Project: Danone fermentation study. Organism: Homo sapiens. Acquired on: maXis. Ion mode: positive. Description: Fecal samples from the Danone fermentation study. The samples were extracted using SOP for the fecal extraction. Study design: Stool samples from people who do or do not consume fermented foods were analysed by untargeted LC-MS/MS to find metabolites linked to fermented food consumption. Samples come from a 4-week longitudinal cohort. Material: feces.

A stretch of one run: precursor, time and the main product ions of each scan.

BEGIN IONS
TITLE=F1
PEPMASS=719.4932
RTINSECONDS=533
87.0428 5
99.0782 5
117.0931 11
157.1208 10
175.1284 5
195.1560 7
231.1613 4
233.1741 4
264.1845 11
322.2312 4
385.2336 4
396.2488 4
469.2728 4
709.0191 4
716.4766 4
717.0114 27
717.5180 10
719.4968 100
END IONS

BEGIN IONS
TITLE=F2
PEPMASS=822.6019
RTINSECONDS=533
87.0399 23
99.0819 30
115.0755 21
117.0902 100
175.1348 91
233.1767 48
291.2131 33
292.2234 13
337.1026 24
349.2594 23
407.2990 21
447.2929 15
525.3575 13
612.4208 14
657.4937 13
738.4492 13
820.5527 22
820.9198 24
END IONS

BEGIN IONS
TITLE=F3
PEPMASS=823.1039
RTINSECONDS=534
87.0477 13
101.0973 18
108.0869 16
115.0756 13
117.0900 100
146.1135 11
157.1212 15
166.1295 14
175.1339 86
176.1353 10
204.1580 27
233.1750 39
262.1973 17
291.2155 11
320.2408 10
820.5830 14
820.9204 16
821.5370 11
END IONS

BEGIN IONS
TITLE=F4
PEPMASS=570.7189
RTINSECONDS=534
83.0353 4
117.0892 9
175.1315 5
228.8202 5
233.1707 6
282.2872 5
283.2829 11
291.2103 4
310.3125 7
312.3267 4
313.1927 4
337.1023 4
505.3418 4
545.7288 5
552.9346 5
567.5707 7
568.4006 7
570.7197 100
END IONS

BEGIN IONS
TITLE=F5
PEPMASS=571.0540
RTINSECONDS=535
99.0813 4
117.0911 4
186.1289 5
215.1442 6
233.1808 4
267.1770 4
283.2788 3
284.2829 3
310.3103 3
311.3125 5
312.3198 4
389.2539 3
438.2816 3
447.2966 4
505.3347 4
527.3741 2
567.5679 7
571.0520 100
END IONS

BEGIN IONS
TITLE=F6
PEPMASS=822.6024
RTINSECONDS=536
83.0844 15
87.0422 22
99.0796 61
101.0953 22
108.0862 19
115.0732 41
117.0922 98
137.1078 23
157.1226 43
175.1324 100
195.1469 15
204.1550 40
233.1752 68
262.1910 19
262.7056 21
291.2157 47
715.5394 13
820.9133 23
END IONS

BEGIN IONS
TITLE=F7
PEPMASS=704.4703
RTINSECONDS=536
99.0842 7
115.0781 3
117.0913 5
157.1230 6
185.1231 3
206.1414 5
235.1581 4
264.1819 3
291.2115 3
337.1073 5
365.1363 77
366.1405 13
624.3306 3
643.4375 4
681.9800 3
701.9920 24
702.4872 15
704.4694 100
END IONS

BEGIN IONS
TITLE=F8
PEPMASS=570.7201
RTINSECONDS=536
81.0314 7
157.1011 5
176.1323 4
186.1269 7
215.1468 3
229.1466 4
283.2822 18
284.2868 4
311.3209 12
312.3152 13
331.2061 4
337.1044 4
487.3456 3
563.3833 5
567.5701 15
568.5565 4
568.5901 4
570.7186 100
END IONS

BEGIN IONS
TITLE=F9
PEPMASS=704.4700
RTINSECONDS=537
99.0829 5
115.0762 5
157.1242 11
190.9060 4
207.1198 5
215.1660 5
365.1363 81
366.1296 16
371.0500 4
371.2499 6
430.2865 5
643.4795 5
681.4646 5
701.4810 8
701.5475 5
701.9915 24
702.4911 33
704.4646 100
END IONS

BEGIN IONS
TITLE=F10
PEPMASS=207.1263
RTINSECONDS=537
83.0610 8
84.0456 4
100.0413 2
124.0850 12
148.0878 33
149.0938 2
165.1143 55
166.0977 14
207.1242 100
END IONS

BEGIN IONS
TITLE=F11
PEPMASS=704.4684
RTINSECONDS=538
87.0447 4
157.1246 7
203.1273 4
204.1526 4
206.1402 5
213.9017 4
233.1733 4
235.1599 4
296.1788 4
337.0997 7
365.1353 100
366.1388 12
445.2539 4
643.4465 4
701.4738 4
701.9958 19
702.4958 14
704.4731 59
END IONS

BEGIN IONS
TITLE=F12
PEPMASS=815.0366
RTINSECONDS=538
81.0345 5
87.0426 26
117.0928 4
186.1240 4
233.1756 6
258.1640 5
261.1688 4
322.2144 4
337.1077 9
341.1951 5
403.2720 5
791.5344 5
792.0300 9
793.5478 4
812.0626 19
812.5593 31
813.0706 12
815.0408 100
END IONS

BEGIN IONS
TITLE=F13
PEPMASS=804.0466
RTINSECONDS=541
81.0313 18
87.0439 100
88.0462 12
101.0958 15
117.0911 37
175.1343 18
186.1243 14
195.1480 13
200.1238 45
203.1263 42
229.1441 21
233.1753 13
258.1657 19
287.1868 10
302.2040 10
341.1892 12
800.5482 12
801.5396 15
END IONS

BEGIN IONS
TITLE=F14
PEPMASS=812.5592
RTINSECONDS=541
81.0316 10
87.0445 65
117.0891 13
157.1249 10
203.1310 9
215.1410 10
233.1772 9
287.1844 9
337.1053 10
525.3539 10
727.4702 9
791.5219 20
792.0376 36
792.5234 10
809.5765 21
810.0743 10
810.5780 13
812.5634 100
END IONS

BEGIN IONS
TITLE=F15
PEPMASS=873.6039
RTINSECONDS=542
81.0315 4
101.0956 2
117.0908 5
157.1096 2
175.1327 5
251.1801 2
273.1864 4
323.9011 2
505.3318 3
640.4207 2
679.4597 2
786.0203 2
795.5076 2
870.1244 3
870.6331 3
871.1276 15
871.6235 15
873.6067 100
END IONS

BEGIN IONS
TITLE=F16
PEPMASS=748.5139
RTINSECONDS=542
81.0323 16
87.0419 12
117.0906 21
157.1236 9
175.1368 14
186.1247 9
215.1517 7
244.1666 8
273.1901 5
429.2858 7
744.4903 6
744.8416 13
745.1754 20
745.5140 28
746.0396 25
746.1771 7
746.5381 27
748.5184 100
END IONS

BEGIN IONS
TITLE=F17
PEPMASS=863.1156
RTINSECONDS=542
81.0308 34
99.0806 38
101.0968 30
115.0754 18
117.0903 100
175.1302 60
176.1389 18
186.1240 47
215.1463 65
233.1758 27
244.1665 36
273.1606 14
293.2101 15
337.1044 22
349.2569 17
389.2474 16
679.4584 16
861.5969 24
END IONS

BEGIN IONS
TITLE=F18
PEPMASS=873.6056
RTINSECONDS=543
87.0457 2
99.0803 2
117.0916 5
157.1307 2
175.1318 5
215.1446 2
291.2171 3
302.7094 2
337.1070 2
621.4301 2
679.4546 2
795.5392 4
853.5977 2
869.6949 2
870.1368 2
871.1290 21
871.6208 20
873.6039 100
END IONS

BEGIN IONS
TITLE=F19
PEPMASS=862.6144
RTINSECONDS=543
115.0739 19
117.0910 100
175.1330 71
186.1244 30
215.1478 48
233.1729 20
244.1619 31
273.1853 48
291.2212 13
302.2102 23
331.2264 25
447.2931 22
476.3296 13
505.3545 14
506.3398 15
563.3821 23
737.4870 16
795.5651 15
END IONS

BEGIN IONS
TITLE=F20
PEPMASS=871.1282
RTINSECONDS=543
81.0297 9
87.0440 8
117.0906 18
175.1293 13
215.1460 9
233.1814 17
302.2095 11
337.1131 9
365.1302 8
366.1317 8
447.2954 12
786.0006 10
853.5764 11
854.5998 11
862.6346 9
868.6536 8
869.1490 8
871.1286 100
END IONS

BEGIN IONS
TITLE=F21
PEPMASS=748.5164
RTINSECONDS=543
87.0440 7
99.0808 4
115.0704 4
117.0910 7
157.1253 13
175.1315 7
186.1250 5
273.2067 5
371.2461 4
447.2847 6
505.3244 6
744.8358 8
745.1785 12
745.5272 6
745.5782 4
746.0327 16
746.5486 8
748.5141 100
END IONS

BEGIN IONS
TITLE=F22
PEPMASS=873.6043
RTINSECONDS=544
87.0428 1
117.0898 3
175.1321 3
215.1422 4
233.1753 1
244.1642 1
273.1872 3
282.1994 1
291.2140 1
302.2041 2
331.2205 2
389.2516 3
448.2999 2
505.3338 3
870.6030 2
871.1276 21
871.6262 20
873.6031 100
END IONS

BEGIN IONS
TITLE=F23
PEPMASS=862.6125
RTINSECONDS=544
87.0469 14
115.0777 18
117.0921 100
157.1222 13
175.1344 58
186.1248 19
215.1434 23
233.1717 33
273.1883 20
291.2169 20
302.2061 19
313.1979 12
328.7474 14
331.2098 14
331.7349 11
476.3334 12
621.4199 28
737.5064 19
END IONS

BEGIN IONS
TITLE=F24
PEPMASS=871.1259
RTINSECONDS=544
99.0806 9
117.0901 43
157.1223 14
175.1325 19
186.1271 13
233.1764 12
247.8305 9
313.1970 10
505.3387 17
621.4249 16
679.4570 11
737.4868 11
796.5424 10
853.5953 9
862.6227 8
868.6493 12
869.1525 10
871.1263 100
END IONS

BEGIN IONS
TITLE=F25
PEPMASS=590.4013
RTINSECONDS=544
310.3094 5
587.5509 100
588.5511 41
590.4007 36
END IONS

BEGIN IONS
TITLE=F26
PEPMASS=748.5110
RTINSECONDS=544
81.0306 9
87.0441 10
99.0755 5
117.0932 12
157.1193 8
175.1348 7
233.1808 9
293.7078 6
331.2365 5
487.3263 5
744.8393 13
745.1754 13
745.5139 13
745.8411 8
746.0228 14
746.5408 27
746.8504 5
748.5151 100
END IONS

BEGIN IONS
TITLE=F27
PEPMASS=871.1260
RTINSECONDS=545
81.0303 9
99.0817 12
117.0891 17
175.1340 24
233.1733 19
244.1673 12
291.2105 9
389.2444 11
447.3025 10
503.3170 9
563.3737 17
621.4141 17
679.4608 20
786.0234 8
795.5457 13
868.6448 15
869.1526 13
871.1294 100
END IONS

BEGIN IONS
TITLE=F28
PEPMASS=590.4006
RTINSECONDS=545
117.0914 8
186.1204 3
310.3125 7
587.5493 100
588.5512 54
590.4012 63
END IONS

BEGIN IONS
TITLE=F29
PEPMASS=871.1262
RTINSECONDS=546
81.0329 8
117.0904 21
157.1243 11
175.1372 8
215.1433 8
233.1723 10
244.1693 8
291.2205 9
331.2179 10
389.2502 10
447.2911 9
505.3447 8
563.3785 9
621.4092 10
679.4583 12
863.1252 8
869.1531 12
871.1261 100
END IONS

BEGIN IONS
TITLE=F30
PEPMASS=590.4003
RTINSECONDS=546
186.1248 3
233.1789 5
310.3184 6
445.2807 4
563.3807 3
587.5509 100
588.3939 6
588.5537 39
590.4022 70
END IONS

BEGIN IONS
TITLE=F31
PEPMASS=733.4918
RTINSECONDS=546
87.0452 10
101.0976 6
117.0896 5
157.1224 14
177.1182 5
195.1514 6
197.1156 6
218.9114 5
371.2455 5
631.3972 6
633.4510 5
710.9997 6
729.9863 9
730.4672 5
731.0134 21
731.5059 17
731.9809 7
733.4915 100
END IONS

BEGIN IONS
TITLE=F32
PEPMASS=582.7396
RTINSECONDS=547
81.0308 67
99.0812 59
115.0745 61
117.0905 93
185.1198 69
186.1232 100
215.1443 70
244.1670 56
247.8296 72
248.1659 57
282.2789 57
313.1960 60
380.2429 64
409.2657 96
429.2840 83
447.2878 91
505.3438 92
554.3743 62
END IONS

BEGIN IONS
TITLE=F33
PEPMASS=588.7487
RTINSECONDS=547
81.0311 66
87.0435 54
115.0749 60
117.0914 100
157.1060 75
166.1294 55
186.1246 51
215.1482 73
234.1751 72
244.1607 63
247.8261 65
389.2557 65
409.2621 56
438.2845 59
447.2967 89
496.8309 65
545.8711 51
575.9714 51
END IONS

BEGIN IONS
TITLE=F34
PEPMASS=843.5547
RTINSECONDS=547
87.0444 16
99.0789 5
117.0910 3
203.1343 4
337.0998 6
365.1336 5
447.2919 4
591.3779 3
821.0560 7
821.5568 4
839.5783 5
840.2502 4
840.8945 9
841.0778 25
841.5798 45
841.6734 4
841.9143 13
843.5585 100
END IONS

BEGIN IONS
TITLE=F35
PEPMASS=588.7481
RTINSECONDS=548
81.0318 39
87.0438 33
99.0799 35
157.1010 42
193.1475 29
215.1467 42
233.1791 30
244.1696 42
247.8311 45
389.2510 81
409.7631 35
429.2871 35
438.2874 64
440.2534 29
447.2926 100
505.3331 35
506.3475 31
563.3801 35
END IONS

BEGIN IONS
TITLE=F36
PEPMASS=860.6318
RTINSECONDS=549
99.0798 46
101.0952 41
117.0911 100
175.1309 76
186.1236 39
215.1456 66
233.1733 54
244.1669 62
273.1841 73
302.2079 95
331.2241 40
447.2937 41
505.3332 45
563.3782 54
621.4209 34
737.4988 41
857.5748 35
858.5734 60
END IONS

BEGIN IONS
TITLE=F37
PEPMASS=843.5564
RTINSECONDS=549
87.0442 20
175.1305 3
200.1172 3
203.1284 5
229.1474 4
258.1677 3
337.1024 5
338.1066 3
791.5366 3
820.5587 8
821.0638 8
821.5483 4
839.9217 5
841.0790 30
841.2336 8
841.5807 40
841.9282 5
843.5563 100
END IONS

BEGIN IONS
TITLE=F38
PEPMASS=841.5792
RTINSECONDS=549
81.0298 7
87.0439 47
117.0909 11
145.0859 8
200.1254 13
203.1354 13
337.1078 18
341.1946 9
365.1317 8
756.5194 6
820.5589 14
821.0576 24
821.5592 11
836.7117 7
838.5970 10
839.5777 16
839.9319 10
841.5781 100
END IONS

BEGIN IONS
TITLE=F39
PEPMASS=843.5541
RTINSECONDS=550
81.0323 2
87.0444 9
117.0904 4
200.1208 3
203.1277 5
229.1396 2
233.1730 2
258.1647 2
337.1094 5
820.5559 6
821.0570 3
840.9084 5
841.0790 32
841.2405 4
841.5788 39
841.6608 2
841.9214 6
843.5574 100
END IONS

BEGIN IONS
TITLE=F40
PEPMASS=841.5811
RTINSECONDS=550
87.0436 49
145.0859 6
175.1292 9
203.1319 14
233.1775 8
291.2331 5
337.0975 11
573.3583 6
791.5038 5
820.5635 20
821.0527 31
821.5509 11
838.6028 11
839.1088 13
839.2492 11
839.6110 6
839.9194 6
841.5792 100
END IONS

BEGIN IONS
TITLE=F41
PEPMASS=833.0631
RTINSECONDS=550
81.0317 15
87.0439 100
88.0483 10
99.0799 8
117.0929 10
175.1326 7
200.1282 12
203.1301 35
215.1615 9
221.1315 9
229.1424 8
233.1713 7
261.1679 11
287.1885 25
313.2036 10
329.1949 7
337.1029 10
399.2299 7
END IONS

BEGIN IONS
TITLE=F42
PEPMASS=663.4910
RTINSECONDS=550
117.0935 12
148.1948 7
225.1861 7
255.1643 7
327.0807 7
340.2176 7
370.1790 7
383.1422 9
467.3193 7
494.0168 7
495.2680 13
551.2272 7
551.3428 9
645.4714 9
655.9968 8
661.3925 9
661.4476 9
663.4819 100
END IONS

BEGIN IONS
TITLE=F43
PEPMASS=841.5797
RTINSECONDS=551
87.0436 39
117.0906 8
175.1326 6
200.1200 9
203.1242 8
229.1421 10
337.0996 13
338.1060 5
341.1925 5
820.5554 13
821.0558 14
821.5679 7
838.6000 19
839.0971 9
839.2587 7
839.5939 11
839.9334 5
841.5771 100
END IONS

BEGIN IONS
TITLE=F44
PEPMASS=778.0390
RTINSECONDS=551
87.0431 19
101.0711 12
117.0921 13
157.1033 13
175.1325 14
186.1223 11
331.2094 12
355.2108 14
389.2596 16
677.2068 11
693.9904 13
698.4751 14
757.0525 12
775.0488 16
775.5715 23
776.0638 16
776.5198 19
778.0461 100
END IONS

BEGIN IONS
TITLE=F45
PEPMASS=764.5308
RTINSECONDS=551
87.0461 12
115.0767 9
117.0894 13
157.1208 8
175.1312 10
233.1754 10
309.2236 8
337.1104 7
365.1430 9
438.2842 13
563.3771 10
612.9262 7
761.2451 10
761.8634 10
762.5420 17
762.8508 10
763.0134 12
764.5258 100
END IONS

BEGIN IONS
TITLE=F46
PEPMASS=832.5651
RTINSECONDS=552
81.0312 18
87.0441 100
99.0791 10
101.0952 12
117.0906 33
157.1203 13
175.1274 16
200.1204 47
203.1278 57
229.1435 35
233.1692 27
244.1603 19
258.1620 38
287.1862 39
316.2057 13
325.2175 12
337.1007 24
341.1932 10
END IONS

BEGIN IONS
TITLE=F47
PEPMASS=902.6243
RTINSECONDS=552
117.0914 8
233.1727 11
252.1907 7
331.2026 7
438.3159 9
488.2068 7
587.5424 7
621.7022 8
623.2806 7
695.5229 7
719.4815 9
898.9228 11
899.6099 11
899.6818 22
900.1585 34
900.6570 37
901.1000 7
902.6135 100
END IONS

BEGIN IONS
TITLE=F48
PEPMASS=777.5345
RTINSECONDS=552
101.0992 6
117.0905 9
158.1253 8
176.1446 6
214.1342 5
215.1493 13
256.1628 5
306.2022 7
360.2448 7
380.2452 5
421.3518 9
455.2382 5
612.7299 6
693.9734 7
712.6515 5
774.5582 5
775.0527 7
777.5354 100
END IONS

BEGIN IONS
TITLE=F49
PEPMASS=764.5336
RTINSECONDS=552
81.0293 7
87.0441 15
99.0832 13
101.0688 10
157.1236 13
175.1339 10
233.1770 8
235.1592 11
293.2000 9
305.8713 8
337.1024 12
447.2975 7
761.5350 9
762.1923 10
762.5122 45
762.8783 14
763.0115 22
764.5283 100
END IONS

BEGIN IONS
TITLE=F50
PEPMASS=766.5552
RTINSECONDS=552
99.0810 8
101.0634 8
157.1244 21
175.1371 11
177.1184 10
206.1377 16
762.5137 10
762.8840 7
763.0132 45
763.2029 11
763.5107 28
763.8461 22
764.0207 10
764.1924 75
764.4506 11
764.5237 100
764.6561 7
764.8606 62
END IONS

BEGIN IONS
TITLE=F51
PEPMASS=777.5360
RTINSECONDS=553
87.0442 7
99.0803 15
157.1237 5
166.1008 3
200.1208 7
206.1365 4
214.1369 5
215.1624 3
244.1672 5
322.2159 4
338.1056 5
353.2343 4
429.2784 3
601.4146 3
774.5523 3
775.0547 11
775.5482 19
777.5364 100
END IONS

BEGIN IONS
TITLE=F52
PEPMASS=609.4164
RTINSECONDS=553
81.0345 9
87.0439 12
117.0815 8
129.1073 8
200.1234 9
224.1655 7
267.1738 8
277.2193 8
299.1552 8
302.2055 7
306.2043 11
339.2315 7
481.4187 7
571.5585 7
590.4812 7
606.4038 8
607.7104 9
609.4127 100
END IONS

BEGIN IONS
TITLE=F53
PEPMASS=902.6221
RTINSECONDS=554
87.0467 4
117.0913 4
175.1337 6
186.1247 4
244.1700 5
302.2050 3
337.1031 3
447.2926 4
587.5398 3
679.4656 3
734.6004 3
735.4417 3
899.2838 4
899.6396 6
899.9664 3
900.1440 23
900.6687 18
902.6262 100
END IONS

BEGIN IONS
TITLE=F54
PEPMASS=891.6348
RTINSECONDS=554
81.0319 30
87.0469 22
99.0798 18
101.0966 23
117.0910 100
175.1343 70
186.1231 29
215.1459 40
233.1746 47
244.1644 24
273.1847 18
302.2124 41
311.7170 15
331.2315 34
337.1126 18
389.2433 19
505.3400 21
889.6425 17
END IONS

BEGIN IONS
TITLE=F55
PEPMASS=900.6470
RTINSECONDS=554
87.0428 12
117.0896 23
157.1068 17
175.1335 13
291.2189 13
313.1968 17
389.2631 13
465.3581 15
679.4510 26
734.5258 32
735.4844 32
735.5344 12
795.5504 15
816.0635 13
896.6328 17
897.6985 16
898.9818 12
900.6529 100
END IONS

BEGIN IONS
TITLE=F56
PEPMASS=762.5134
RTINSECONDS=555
101.0715 12
101.0962 16
115.0744 18
117.0922 14
157.1213 18
175.1320 13
185.1185 8
206.1402 16
264.1892 7
293.1998 16
429.2804 8
445.2272 12
710.4957 9
739.5130 16
759.0130 7
760.0344 22
760.5376 34
762.5098 100
END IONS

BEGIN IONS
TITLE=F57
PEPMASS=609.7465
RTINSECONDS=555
81.0312 16
109.0956 6
117.0906 12
157.1004 10
175.0763 9
215.1439 8
235.1675 7
244.1615 10
247.8300 10
305.8763 9
326.3276 8
426.0005 6
561.8846 7
606.4447 6
607.7489 6
608.0546 9
608.1882 6
609.7505 100
END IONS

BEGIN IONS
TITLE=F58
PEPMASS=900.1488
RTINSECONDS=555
99.0799 17
115.0742 22
117.0901 29
204.1539 26
233.1729 29
273.1928 18
291.2150 24
447.2972 17
561.3632 18
563.3662 19
735.4631 20
737.4995 18
795.5453 27
896.6912 23
896.7273 21
897.6550 21
898.1794 23
900.1480 100
END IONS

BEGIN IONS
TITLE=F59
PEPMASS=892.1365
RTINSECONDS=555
81.0319 13
99.0800 17
101.0986 12
115.0769 15
117.0912 100
175.1335 57
186.1266 19
215.1426 19
233.1750 51
244.1664 39
273.1863 68
302.2098 31
331.2297 19
340.2364 11
545.3737 13
679.4552 12
737.5020 18
889.6682 12
END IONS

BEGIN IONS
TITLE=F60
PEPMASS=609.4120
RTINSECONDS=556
115.0781 4
117.0932 13
215.1436 5
247.8285 7
248.1588 3
286.8642 5
302.7166 3
305.8924 5
331.2012 6
337.1069 3
489.5277 4
505.3362 4
555.3597 4
561.3849 3
563.3565 4
597.9147 5
606.4235 7
609.4194 100
END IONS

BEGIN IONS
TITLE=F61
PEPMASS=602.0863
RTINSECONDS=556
81.0321 54
99.0802 38
101.0950 32
108.0865 49
117.0921 47
175.1329 77
186.1237 100
215.1460 53
228.8147 31
244.1674 88
267.1737 26
302.2033 33
305.8651 38
319.1903 32
351.7267 28
389.2591 35
447.2947 27
599.4683 29
END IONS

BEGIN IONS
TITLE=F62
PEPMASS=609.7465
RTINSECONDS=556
87.0452 3
117.0892 7
186.1234 4
215.1452 5
233.1744 4
244.1705 6
247.8326 8
325.2266 3
389.2371 3
429.2895 4
438.2918 6
505.3325 4
525.3462 4
589.3569 3
602.0906 3
607.4666 4
608.0745 3
609.7464 100
END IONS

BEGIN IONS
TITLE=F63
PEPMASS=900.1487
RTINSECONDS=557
87.0471 12
117.0893 20
175.1314 15
389.2569 18
447.2897 15
505.3365 11
563.3732 13
621.4139 15
622.4219 19
679.4600 13
737.5035 17
815.5441 13
841.2347 14
853.5788 17
897.6641 17
897.7070 12
898.1641 13
900.1501 100
END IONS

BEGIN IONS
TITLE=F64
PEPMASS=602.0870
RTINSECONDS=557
81.0314 100
117.0867 43
175.1316 58
186.1215 59
191.1254 23
215.1422 40
233.1789 31
244.1681 47
247.8292 39
302.2048 24
302.7010 26
305.8674 36
319.2267 29
387.2333 21
447.2923 21
467.8113 25
563.3770 24
599.4615 27
END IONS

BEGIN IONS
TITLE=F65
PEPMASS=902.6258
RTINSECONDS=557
117.0899 4
175.1294 2
244.1658 1
273.1880 1
331.2272 2
389.2660 1
447.2997 1
505.3383 3
563.3707 2
621.4260 2
679.4551 2
737.5076 2
853.5751 2
899.1436 2
899.6460 2
900.1496 16
900.6477 17
902.6240 100
END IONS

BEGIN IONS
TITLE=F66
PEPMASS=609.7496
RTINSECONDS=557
81.0309 5
99.0799 3
115.0764 2
117.0924 6
157.1038 4
175.1304 3
186.1207 5
215.1436 3
244.1680 2
291.2197 3
331.2113 3
380.7471 4
389.2458 2
438.7902 2
447.3104 4
564.3771 3
607.7772 2
609.7479 100
END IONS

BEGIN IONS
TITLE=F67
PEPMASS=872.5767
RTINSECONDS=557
87.0442 18
99.0803 4
115.0755 3
117.0901 5
262.2573 4
280.2682 7
488.3165 4
692.6492 4
699.4747 3
710.6622 9
711.6684 10
712.6911 3
849.5676 8
850.0746 6
851.0819 5
870.0995 37
870.6027 32
872.5834 100
END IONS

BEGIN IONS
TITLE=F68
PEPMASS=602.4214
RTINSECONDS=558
81.0314 68
117.0890 86
157.1041 44
175.1300 61
186.1273 43
215.1445 100
227.8074 45
233.1735 52
244.1655 82
247.8314 58
248.1650 49
267.1770 61
331.2211 64
380.2432 41
389.2565 88
409.2714 85
438.2881 40
505.3429 48
END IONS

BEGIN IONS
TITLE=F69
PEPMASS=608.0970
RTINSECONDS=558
81.0311 95
99.0789 56
117.0917 100
157.1046 40
175.1280 40
186.1219 70
247.8295 60
283.2626 41
286.8541 62
291.2186 40
306.1964 46
371.2352 66
467.3098 54
505.3367 44
605.0403 39
605.3898 72
605.4330 78
606.4246 45
END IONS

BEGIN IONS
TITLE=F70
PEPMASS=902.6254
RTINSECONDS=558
81.0314 1
99.0791 1
117.0898 2
175.1350 3
233.1746 1
389.2412 1
447.2886 2
505.3394 1
621.4222 2
737.5124 2
795.5402 2
891.6317 1
899.1490 1
899.6343 3
900.0665 2
900.1496 18
900.6504 19
902.6241 100
END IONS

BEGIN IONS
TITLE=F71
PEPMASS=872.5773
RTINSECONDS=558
87.0443 14
99.0758 2
117.0904 3
203.1305 3
207.1246 6
262.2553 4
305.8745 2
365.1400 3
692.6551 4
710.6673 9
711.6757 4
820.5712 2
826.5741 2
849.5811 9
850.0818 8
870.1043 20
870.6085 21
872.5799 100
END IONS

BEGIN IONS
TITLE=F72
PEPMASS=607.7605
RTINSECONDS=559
81.0319 34
99.0824 48
117.0913 88
175.1307 45
186.1246 40
213.1170 39
233.1724 34
247.8301 83
267.1800 100
363.9149 35
389.2512 35
409.2697 48
409.7650 44
447.2871 36
505.3307 76
602.1009 39
605.4109 38
607.7527 42
END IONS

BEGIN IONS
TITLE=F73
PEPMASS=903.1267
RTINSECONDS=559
117.0907 1
175.1332 1
215.1446 1
447.2916 1
505.3390 2
563.3726 3
621.4246 2
679.4617 2
737.5088 2
795.5418 1
891.6281 1
899.1733 1
899.6398 2
900.1449 18
900.6479 18
901.1511 10
901.6194 12
903.1275 100
END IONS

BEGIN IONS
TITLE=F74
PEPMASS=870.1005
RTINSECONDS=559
81.0321 11
87.0439 81
88.0478 11
99.0817 21
101.0959 11
175.1360 21
200.1213 10
280.2630 12
325.2258 11
692.6561 16
707.5012 11
710.6633 42
849.5706 28
850.0771 17
850.5807 21
867.6144 16
868.1167 15
870.1009 100
END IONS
